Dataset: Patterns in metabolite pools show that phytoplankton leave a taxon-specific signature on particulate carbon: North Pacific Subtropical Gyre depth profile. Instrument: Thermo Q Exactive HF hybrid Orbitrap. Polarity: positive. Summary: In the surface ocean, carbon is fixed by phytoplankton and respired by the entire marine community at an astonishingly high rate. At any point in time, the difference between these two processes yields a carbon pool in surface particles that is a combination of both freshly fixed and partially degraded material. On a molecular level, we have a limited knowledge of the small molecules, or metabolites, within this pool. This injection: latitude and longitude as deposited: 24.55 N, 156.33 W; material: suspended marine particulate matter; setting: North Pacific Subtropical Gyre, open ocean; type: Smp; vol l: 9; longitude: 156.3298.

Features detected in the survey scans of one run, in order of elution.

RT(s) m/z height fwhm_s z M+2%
366 625.308 4.1e4 7 - -
367 654.335 5.1e4 10 - -
367 682.366 4.7e4 9 1 -
367 619.297 4.5e4 9 1 -
367 670.366 1.0e5 9 1 -
367 647.290 5.0e4 9 1 -
367 607.297 6.8e4 9 1 -
367 549.256 4.7e4 9 - -
368 111.021 3.0e5 4 - -
368 156.991 1.5e5 6 - -
368 642.335 4.4e4 10 1 -
370 288.217 8.5e4 3 - -
370 111.045 3.3e5 1 - -
370 181.102 2.0e5 1 - -
370 113.024 1.4e5 1 - -
370 110.061 1.3e5 1 - -
370 96.045 1.1e5 1 - -
370 99.045 1.0e5 1 - -
370 126.055 1.0e5 3 - -
370 150.085 7.3e4 1 - -
370 195.138 6.1e4 9 - -
370 211.133 6.0e4 4 - -
370 98.061 5.8e4 3 - -
370 112.076 5.3e4 3 - -
370 231.116 5.0e4 1 - -
370 180.096 4.6e4 1 - -
372 141.047 3.2e5 1 - -
372 115.039 1.0e5 3 - -
372 109.029 1.0e5 2 - -
372 145.050 7.5e4 2 - -
372 168.066 7.1e4 2 - -
372 123.046 6.5e4 6 - -
372 186.076 4.4e4 1 - -
372 144.139 7.9e4 5 - -
373 397.148 6.3e4 2 - -
373 236.165 8.2e4 4 - -
373 508.276 6.1e4 11 1 -
374 188.564 1.9e5 8 - -
374 215.090 1.1e5 34 - -
374 274.090 6.0e4 12 - -
376 216.097 7.1e4 58 - -
376 199.030 4.4e4 246 - -
376 111.021 3.4e5 8 - -
376 123.046 6.1e4 3 - -
377 566.429 1.1e5 3 1 -
377 588.411 4.0e4 2 - -
377 183.989 4.6e5 3 1 7
377 283.718 1.3e5 2 2 -
377 182.581 4.0e4 3 - -
378 361.197 4.1e4 3 - -
378 360.191 4.2e4 3 - -
380 111.021 3.2e5 3 - -
380 156.991 1.5e5 4 - -
381 127.039 2.5e5 2 - -
381 141.047 1.7e5 3 1 -
381 111.044 7.8e4 1 - -
381 111.541 7.5e4 26 - -
381 123.046 6.5e4 3 - -
381 129.055 5.7e4 1 - -
381 115.039 5.4e4 2 - -
381 209.154 5.3e4 7 - -
381 601.284 5.1e4 9 1 -
381 261.218 4.3e4 3 - -
381 145.050 4.0e4 3 - -
381 198.149 1.5e5 3 1 -
381 218.157 1.2e5 61 - -
381 296.141 1.1e5 3 1 -
382 596.329 5.2e4 9 - -
382 188.564 1.5e5 5 - -
382 624.360 1.3e5 9 1 -
382 561.292 5.8e4 8 - -
382 563.271 4.8e4 8 - -
382 608.329 3.9e4 11 - -
382 111.021 3.3e5 2 - -
383 123.046 6.3e4 3 - -
383 95.050 5.4e5 24 - -
383 183.989 7.2e4 2 - -
383 216.096 6.0e4 9 - -
384 622.344 8.2e4 8 - -
384 536.308 6.3e4 9 - -
384 559.276 4.8e4 9 - -
386 183.989 5.5e4 2 - -
386 238.142 4.2e4 3 - -
386 216.160 3.3e5 3 1 -
386 111.021 2.9e5 3 - -
386 170.118 5.4e4 4 - -
387 127.039 4.7e5 1 - -
387 111.044 1.4e5 1 - -
387 99.045 8.6e4 1 - -
387 129.055 7.5e4 1 - -
387 126.055 7.0e4 1 - -
387 110.060 7.0e4 1 - -
387 115.039 5.9e4 1 - -
387 145.050 4.2e4 3 - -
387 109.029 4.0e4 2 - -
388 123.046 8.5e4 4 - -
388 216.096 5.2e4 12 - -
388 302.142 4.4e4 2 - -
389 123.046 6.3e4 2 - -
390 188.564 1.3e5 24 - -
